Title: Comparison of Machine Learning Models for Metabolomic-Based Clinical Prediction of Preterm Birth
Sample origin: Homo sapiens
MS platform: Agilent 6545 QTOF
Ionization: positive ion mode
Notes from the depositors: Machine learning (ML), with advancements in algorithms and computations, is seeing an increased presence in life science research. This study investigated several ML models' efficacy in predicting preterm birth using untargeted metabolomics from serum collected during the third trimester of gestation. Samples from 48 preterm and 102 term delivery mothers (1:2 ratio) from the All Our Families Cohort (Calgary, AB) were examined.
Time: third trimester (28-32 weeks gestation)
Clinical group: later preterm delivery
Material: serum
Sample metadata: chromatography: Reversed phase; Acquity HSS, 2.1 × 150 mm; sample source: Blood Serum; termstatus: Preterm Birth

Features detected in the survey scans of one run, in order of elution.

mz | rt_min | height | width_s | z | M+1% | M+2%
141.958 | 7.59 | 1.3e3 | 76 | - | - | -
219.135 | 7.59 | 6.4e2 | 14 | - | - | -
572.344 | 7.59 | 5.9e2 | 9 | 2 | 61 | -
158.154 | 7.59 | 1.4e3 | 3 | - | - | -
261.107 | 7.60 | 3.4e3 | 3 | 1 | 14 | -
199.132 | 7.60 | 1.5e3 | 3 | - | - | -
217.143 | 7.60 | 1.3e3 | 3 | - | - | -
255.090 | 7.60 | 1.2e3 | 3 | - | - | -
121.101 | 7.60 | 4.4e2 | 3 | - | - | -
148.562 | 7.61 | 2.6e3 | 4 | - | - | -
139.112 | 7.61 | 8.6e2 | 4 | - | - | -
302.214 | 7.61 | 7.4e2 | 4 | - | - | -
397.182 | 7.61 | 1.4e3 | 4 | - | - | -
637.411 | 7.62 | 5.4e2 | 11 | - | - | -
339.177 | 7.64 | 1.6e3 | 4 | 1 | 22 | -
500.378 | 7.64 | 5.6e2 | 8 | - | - | -
425.243 | 7.65 | 4.4e2 | 12 | - | - | -
221.114 | 7.66 | 6.1e2 | 3 | - | - | -
286.143 | 7.66 | 1.4e3 | 4 | 1 | 27 | -
225.128 | 7.66 | 6.1e2 | 6 | - | - | -
593.385 | 7.67 | 4.9e2 | 10 | - | - | -
385.182 | 7.67 | 4.7e2 | 6 | - | - | -
249.109 | 7.67 | 5.3e2 | 3 | - | - | -
277.141 | 7.68 | 1.7e3 | 5 | - | - | -
548.339 | 7.69 | 1.2e3 | 6 | - | - | -
315.215 | 7.69 | 1.1e3 | 7 | - | - | -
295.187 | 7.69 | 5.0e2 | 20 | - | - | -
101.949 | 7.69 | 4.8e2 | 102 | - | - | -
206.118 | 7.70 | 5.3e2 | 4 | - | - | -
549.355 | 7.70 | 5.2e2 | 9 | - | - | -
203.104 | 7.70 | 1.3e3 | 4 | - | - | -
181.122 | 7.70 | 7.3e2 | 4 | - | - | -
267.156 | 7.70 | 5.5e2 | 10 | - | - | -
285.257 | 7.71 | 3.4e3 | 3 | 1 | 22 | -
411.198 | 7.71 | 2.8e3 | 4 | 1 | 17 | -
541.273 | 7.71 | 7.9e2 | 3 | - | - | -
343.295 | 7.71 | 7.6e2 | 3 | - | - | -
268.188 | 7.71 | 1.7e3 | 8 | - | - | -
288.645 | 7.71 | 5.9e2 | 5 | - | - | -
214.086 | 7.71 | 4.4e2 | 3 | - | - | -
